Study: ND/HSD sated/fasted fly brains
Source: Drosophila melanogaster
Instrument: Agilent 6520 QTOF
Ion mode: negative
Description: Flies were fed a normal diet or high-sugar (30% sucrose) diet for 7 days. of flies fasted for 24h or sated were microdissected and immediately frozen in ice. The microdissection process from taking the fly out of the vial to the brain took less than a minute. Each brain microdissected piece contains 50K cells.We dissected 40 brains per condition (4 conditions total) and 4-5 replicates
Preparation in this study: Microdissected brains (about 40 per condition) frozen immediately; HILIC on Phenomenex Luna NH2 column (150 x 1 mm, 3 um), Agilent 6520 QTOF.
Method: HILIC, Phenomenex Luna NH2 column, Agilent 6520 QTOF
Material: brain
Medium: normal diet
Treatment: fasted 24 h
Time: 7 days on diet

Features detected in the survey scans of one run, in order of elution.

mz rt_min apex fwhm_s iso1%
683.789 25.74 1.0e3 60 -
285.045 25.76 6.9e2 7 -
478.839 25.78 8.0e2 5 -
272.879 25.79 1.0e3 6 -
373.861 25.79 6.7e2 7 -
413.823 25.81 1.3e3 8 -
134.973 25.83 9.3e2 26 -
276.928 25.83 7.9e2 8 -
253.019 25.84 8.4e2 28 -
168.966 25.84 7.9e2 6 -
332.881 25.84 7.9e2 13 -
155.061 25.86 1.2e3 18 -
276.931 25.86 8.9e2 8 -
313.900 25.86 6.6e2 9 -
431.837 25.88 7.3e2 12 -
150.942 25.91 7.3e2 10 -
521.842 25.91 6.6e2 8 -
804.767 25.93 7.9e2 27 -
319.885 25.93 6.7e2 13 -
175.958 25.93 6.5e2 15 -
372.863 25.94 1.4e3 13 -
555.819 25.94 7.1e2 9 -
455.835 25.96 1.8e3 243 -
581.812 25.96 9.3e2 41 -
716.760 25.96 8.4e2 87 -
1030.013 25.98 8.6e2 47 -
413.824 25.99 1.6e3 9 -
390.861 25.99 8.5e2 17 -
452.825 25.99 8.5e2 29 -
492.799 25.99 7.5e2 21 -
956.978 25.99 7.4e2 20 -
171.140 25.99 6.7e2 23 -
708.777 26.01 7.7e2 77 -
295.888 26.01 7.1e2 23 -
432.931 26.01 6.3e2 34 -
157.123 26.03 1.1e3 62 -
186.978 26.04 9.4e2 4 -
630.794 26.04 7.3e2 21 -
968.001 26.04 7.3e2 69 -
198.997 26.04 7.1e2 6 -
168.963 26.06 9.2e2 19 -
254.954 26.06 8.6e2 14 -
392.849 26.06 6.8e2 11 -
715.761 26.06 6.4e2 44 -
490.801 26.09 1.6e3 189 48
595.792 26.09 1.0e3 40 -
330.847 26.09 1.0e3 53 -
198.955 26.09 8.9e2 12 -
551.814 26.09 7.8e2 29 -
296.882 26.09 6.2e2 5 -
98.953 26.11 1.8e3 27 -
252.925 26.11 1.3e3 58 -
502.836 26.11 1.1e3 162 -
521.849 26.11 7.9e2 25 -
864.737 26.11 7.1e2 76 -
354.955 26.13 1.1e3 40 -
378.995 26.13 9.4e2 12 -
613.787 26.13 8.2e2 72 -
381.909 26.13 7.8e2 7 -
312.981 26.13 7.7e2 5 -
505.985 26.13 7.7e2 7 -
544.843 26.13 7.5e2 17 -
350.854 26.13 6.4e2 26 -
319.888 26.14 7.9e2 42 -
431.838 26.14 7.1e2 9 -
622.822 26.16 1.2e3 49 -
291.085 26.16 8.3e2 28 -
597.815 26.16 7.7e2 18 -
598.825 26.16 6.9e2 17 -
313.904 26.18 8.2e2 26 -
254.959 26.18 7.2e2 6 -
561.816 26.18 6.6e2 11 -
839.744 26.18 6.2e2 50 -
150.938 26.19 1.2e3 25 -
505.990 26.19 9.5e2 19 -
332.881 26.19 7.8e2 7 -
94.984 26.19 7.2e2 10 -
416.872 26.21 1.7e3 79 -
208.070 26.21 9.4e2 66 -
285.047 26.21 9.1e2 18 -
516.021 26.21 7.7e2 14 -
684.787 26.21 7.3e2 163 41
838.745 26.23 8.8e2 92 -
340.894 26.23 7.5e2 24 -
648.807 26.23 6.6e2 17 -
863.743 26.23 6.5e2 177 -
356.843 26.23 6.5e2 23 -
674.792 26.23 6.2e2 41 -
354.856 26.24 1.4e3 90 -
348.858 26.24 7.8e2 27 -
390.869 26.26 9.3e2 13 -
702.803 26.26 6.9e2 17 -
492.800 26.26 6.6e2 79 -
502.840 26.28 9.7e2 8 -
94.982 26.28 8.8e2 17 -
176.977 26.28 8.7e2 9 -
285.095 26.28 6.8e2 18 -
372.862 26.29 1.5e3 6 -
491.801 26.29 8.7e2 14 -
630.793 26.29 8.4e2 14 61
337.059 26.29 7.5e2 9 -
735.772 26.29 7.5e2 24 -
596.816 26.31 1.7e3 111 34
478.841 26.31 8.7e2 8 -
372.866 26.33 1.8e3 107 32
276.931 26.33 1.0e3 32 -
176.047 26.34 8.4e2 4 -
691.973 26.34 8.1e2 22 -
967.995 26.34 6.3e2 17 -
778.778 26.34 6.3e2 8 -
864.738 26.36 7.3e2 103 -
276.878 26.38 9.8e2 15 -
390.861 26.38 9.3e2 25 -
381.903 26.38 7.1e2 22 -
658.797 26.39 1.2e3 13 -
672.752 26.39 8.9e2 62 -
332.888 26.39 8.4e2 9 -
208.068 26.39 8.3e2 11 -
623.820 26.39 6.4e2 46 -
330.907 26.41 1.6e3 44 26
597.821 26.41 9.3e2 8 -
186.977 26.43 1.1e3 14 -
330.846 26.43 1.1e3 21 -
176.043 26.43 1.1e3 11 -
516.797 26.43 9.2e2 7 -
392.852 26.43 6.9e2 14 -
212.914 26.44 1.3e3 54 -
314.899 26.48 1.2e3 10 -
254.957 26.48 1.0e3 7 -
400.860 26.48 9.4e2 114 -
804.771 26.48 6.7e2 25 -
413.857 26.49 1.7e3 8 -
408.822 26.49 6.8e2 21 -
551.817 26.53 9.6e2 24 -
312.984 26.53 6.8e2 13 -
356.994 26.53 6.5e2 27 -
285.050 26.56 9.7e2 16 -
176.979 26.56 8.4e2 10 -
491.801 26.56 7.4e2 23 -
452.826 26.56 7.0e2 15 -
373.860 26.58 7.9e2 30 -
134.973 26.58 7.7e2 16 -
559.808 26.58 7.2e2 95 -
313.904 26.59 8.1e2 10 -
198.954 26.59 7.7e2 19 -
390.868 26.61 8.2e2 14 -
560.806 26.64 1.4e3 261 -
716.760 26.64 8.3e2 29 -
726.787 26.64 7.9e2 19 -
413.874 26.66 1.6e3 6 -
553.818 26.66 1.3e3 181 -
492.807 26.66 6.7e2 7 -
413.823 26.68 1.4e3 5 -
271.880 26.68 6.5e2 42 -
735.767 26.69 6.4e2 46 -
639.783 26.73 1.4e3 179 -
276.929 26.74 1.1e3 9 -
186.978 26.74 9.7e2 8 -
550.768 26.74 9.5e2 64 -
478.834 26.74 9.0e2 26 -
672.754 26.74 7.7e2 122 -
759.763 26.74 7.6e2 7 -
691.970 26.74 6.8e2 8 -
176.931 26.76 1.5e3 49 -
622.818 26.76 1.4e3 11 -
612.785 26.78 1.6e3 301 -
554.817 26.78 1.1e3 130 -
197.041 26.78 7.9e2 28 -
317.894 26.78 7.4e2 8 -
373.858 26.78 6.4e2 10 -
537.806 26.79 1.1e3 134 -
595.797 26.79 1.1e3 26 -
198.998 26.79 8.4e2 29 -
276.881 26.79 7.9e2 38 -
983.992 26.79 7.1e2 15 -
253.017 26.79 6.3e2 5 -
254.905 26.81 1.6e3 37 -
198.952 26.81 8.5e2 13 -
778.776 26.83 6.9e2 26 -
354.956 26.84 1.1e3 33 -
432.834 26.84 1.1e3 36 -
252.925 26.84 9.2e2 15 -
94.982 26.84 7.7e2 32 -
378.989 26.84 7.6e2 60 -
701.795 26.84 7.1e2 42 -
196.905 26.86 1.7e3 35 -
734.768 26.86 1.4e3 64 -
152.934 26.86 6.7e2 9 -
254.952 26.86 6.6e2 10 -
314.896 26.88 1.5e3 20 -
275.881 26.88 1.1e3 13 -
134.972 26.88 8.9e2 32 -
623.819 26.88 6.6e2 21 -
330.907 26.89 1.3e3 14 -
516.822 26.89 7.6e2 16 -
413.823 26.91 1.8e3 13 -
291.082 26.91 9.6e2 11 -
332.887 26.91 7.6e2 14 -
392.855 26.91 6.4e2 25 -
353.858 26.93 1.7e3 131 -
354.957 26.93 1.2e3 10 -
431.833 26.93 9.1e2 114 -
332.898 26.93 7.5e2 10 -
521.847 26.93 7.3e2 16 -
356.850 26.93 6.2e2 27 -
663.784 26.94 8.0e2 16 85
538.806 26.94 6.6e2 64 -
624.813 26.94 6.2e2 34 -
700.798 26.96 1.3e3 179 57
330.849 26.96 1.1e3 53 -
759.764 26.96 8.5e2 18 -
176.982 26.96 7.4e2 17 -
597.816 26.96 7.4e2 27 -
736.767 26.96 6.6e2 61 -
416.875 26.98 1.6e3 27 -
442.870 26.98 1.6e3 119 -
655.793 26.98 1.4e3 62 -
595.805 26.98 1.1e3 13 -
581.814 26.98 8.1e2 31 -
295.889 26.98 8.0e2 35 -
786.757 26.98 7.8e2 143 -
492.807 26.98 7.0e2 14 -
348.859 26.98 6.8e2 15 -
371.868 26.99 1.8e3 128 -
194.903 26.99 9.9e2 6 -
340.892 26.99 7.9e2 41 -
235.922 26.99 7.5e2 15 -
561.817 26.99 7.0e2 13 -
760.767 27.01 1.5e3 275 -
272.882 27.01 1.1e3 76 -
551.819 27.01 8.7e2 16 -
664.779 27.01 8.3e2 15 -
356.990 27.01 7.2e2 10 -
804.767 27.01 7.2e2 33 -
623.817 27.01 6.6e2 8 -
490.801 27.03 1.6e3 45 34
379.909 27.03 1.3e3 80 -
209.934 27.03 8.4e2 16 -
397.041 27.03 7.2e2 12 -
373.863 27.03 6.9e2 25 -
596.819 27.04 1.7e3 55 50
622.823 27.04 1.6e3 84 -
285.047 27.04 1.3e3 68 -
502.838 27.04 1.2e3 32 -
150.938 27.04 9.8e2 13 -
699.793 27.04 9.7e2 78 -
674.790 27.04 7.3e2 39 -
354.856 27.06 1.7e3 36 23
275.879 27.06 1.3e3 10 -
332.902 27.06 7.9e2 13 -
319.887 27.06 7.8e2 61 -
289.912 27.06 6.4e2 29 -
260.919 27.08 1.9e3 99 -
681.794 27.08 1.0e3 42 -
761.766 27.08 8.0e2 61 -
604.811 27.08 7.7e2 55 -
726.791 27.08 6.3e2 20 67
1030.012 27.09 8.4e2 54 -
691.973 27.09 8.3e2 28 -
543.852 27.09 7.3e2 18 -
362.897 27.09 7.2e2 48 -
459.827 27.09 6.3e2 8 -
682.790 27.11 1.7e3 97 66
225.515 27.11 1.6e3 15 -
199.002 27.11 9.8e2 34 -
551.811 27.11 8.7e2 9 -
285.101 27.11 8.5e2 22 -
233.061 27.11 8.0e2 10 -
623.826 27.11 7.8e2 49 -
271.880 27.11 6.5e2 4 -
637.786 27.14 1.1e3 97 -
630.794 27.14 9.1e2 62 -
416.873 27.16 1.7e3 147 -
762.761 27.16 6.7e2 8 -
116.998 27.16 6.3e2 8 -
399.863 27.18 1.6e3 284 -
339.897 27.18 1.5e3 90 -
330.912 27.18 1.4e3 37 -
502.836 27.18 1.2e3 86 -
276.880 27.18 1.1e3 41 -
276.932 27.18 1.0e3 15 -
295.889 27.18 8.3e2 17 -
759.770 27.18 7.6e2 72 -
708.778 27.18 7.1e2 26 -
343.996 27.18 6.6e2 38 -
350.108 27.18 6.4e2 15 -
176.046 27.19 1.5e3 68 -
225.512 27.19 1.3e3 9 -
254.905 27.19 1.3e3 23 -
621.824 27.19 1.0e3 53 -
581.809 27.19 7.8e2 9 -
562.842 27.19 6.6e2 5 -
186.974 27.21 1.4e3 86 -
354.954 27.21 1.1e3 25 -
317.894 27.21 9.2e2 27 -
313.908 27.21 9.0e2 15 -
983.993 27.21 8.5e2 12 -
613.786 27.21 7.2e2 36 -
699.804 27.21 7.0e2 10 -
114.927 27.23 9.2e2 28 -
212.915 27.23 9.1e2 13 -
340.895 27.23 7.2e2 42 -
422.861 27.23 7.0e2 39 -
235.181 27.24 1.9e3 69 -
478.839 27.24 1.0e3 68 -
312.983 27.24 9.1e2 56 -
761.774 27.24 8.4e2 10 -
413.873 27.26 1.6e3 9 -
435.085 27.26 1.1e3 18 -
330.983 27.28 1.1e3 18 -
320.887 27.28 8.3e2 24 -
293.174 27.28 7.5e2 10 -
272.884 27.29 1.1e3 21 -
253.020 27.29 1.0e3 33 -
915.395 27.29 7.8e2 7 -
116.999 27.31 6.8e2 18 -
247.045 27.31 6.3e2 23 -
276.930 27.33 9.4e2 44 -
343.999 27.33 8.1e2 7 -
198.953 27.33 7.4e2 8 -
914.393 27.33 6.4e2 11 170
416.269 27.34 1.1e3 49 -
174.058 27.36 1.3e3 61 -
925.081 27.36 9.8e2 12 -
516.813 27.36 7.6e2 10 -
209.068 27.36 6.4e2 14 -
155.061 27.38 1.1e3 23 -
933.745 27.38 8.8e2 13 100
337.060 27.38 8.7e2 15 -
270.931 27.38 8.5e2 5 -
227.202 27.38 6.5e2 41 -
708.782 27.38 6.4e2 6 -
168.965 27.39 8.0e2 49 -
693.448 27.39 6.9e2 9 57
780.478 27.39 6.7e2 20 -
366.888 27.39 6.4e2 10 -
851.421 27.41 1.6e3 9 70
782.494 27.41 7.3e2 11 -
773.437 27.41 6.7e2 11 -
291.085 27.43 1.4e3 30 -
931.409 27.44 8.0e2 11 51
516.825 27.44 6.8e2 7 -
838.744 27.44 6.3e2 9 -
671.465 27.46 9.0e2 10 44
775.456 27.46 7.7e2 9 -
397.044 27.46 6.4e2 20 -
644.505 27.48 8.0e2 10 -
199.170 27.48 6.9e2 22 -
829.435 27.48 6.8e2 10 -
786.530 27.48 6.5e2 8 -
356.993 27.49 9.8e2 54 -
644.499 27.49 9.2e2 9 -
544.846 27.49 9.0e2 87 -
265.149 27.51 9.4e2 13 -
716.759 27.51 6.6e2 30 -
213.013 27.53 1.7e3 16 -
699.495 27.53 1.0e3 10 45
581.816 27.53 7.0e2 36 -
631.255 27.54 1.5e3 11 -
673.480 27.54 9.2e2 10 -
254.909 27.54 8.8e2 9 -
313.907 27.54 8.8e2 49 -
551.819 27.54 8.7e2 21 -
553.275 27.54 7.4e2 7 -
838.742 27.54 6.5e2 32 81
631.251 27.56 1.6e3 11 49
475.300 27.56 1.5e3 12 48
150.937 27.56 1.1e3 37 -
593.778 27.56 8.7e2 37 -
177.042 27.56 7.4e2 35 -
193.057 27.56 6.7e2 16 -
174.062 27.56 6.6e2 9 -
633.272 27.56 6.3e2 10 -
596.812 27.58 1.6e3 50 -
157.124 27.58 1.6e3 53 -
208.070 27.58 1.5e3 56 -
285.050 27.58 1.3e3 17 -
554.817 27.58 1.2e3 127 -
171.139 27.59 1.2e3 48 -
293.177 27.59 9.7e2 22 -
516.799 27.59 9.0e2 6 -
337.065 27.59 8.1e2 11 -
284.267 27.61 7.0e2 9 -
138.935 27.63 1.4e3 24 -
270.932 27.63 7.4e2 8 -
296.882 27.63 6.4e2 11 -
196.904 27.64 1.6e3 39 -
635.293 27.64 6.4e2 8 -
176.929 27.66 1.0e3 7 -
400.861 27.66 9.8e2 55 -
597.822 27.66 6.4e2 19 -
339.896 27.68 1.1e3 22 -
516.807 27.68 9.1e2 13 -
317.891 27.68 7.8e2 28 -
209.069 27.68 6.5e2 18 -
314.903 27.69 1.4e3 25 -
293.175 27.69 9.1e2 13 -
253.020 27.69 8.3e2 25 -
726.790 27.69 7.0e2 64 -
742.536 27.69 6.5e2 28 -
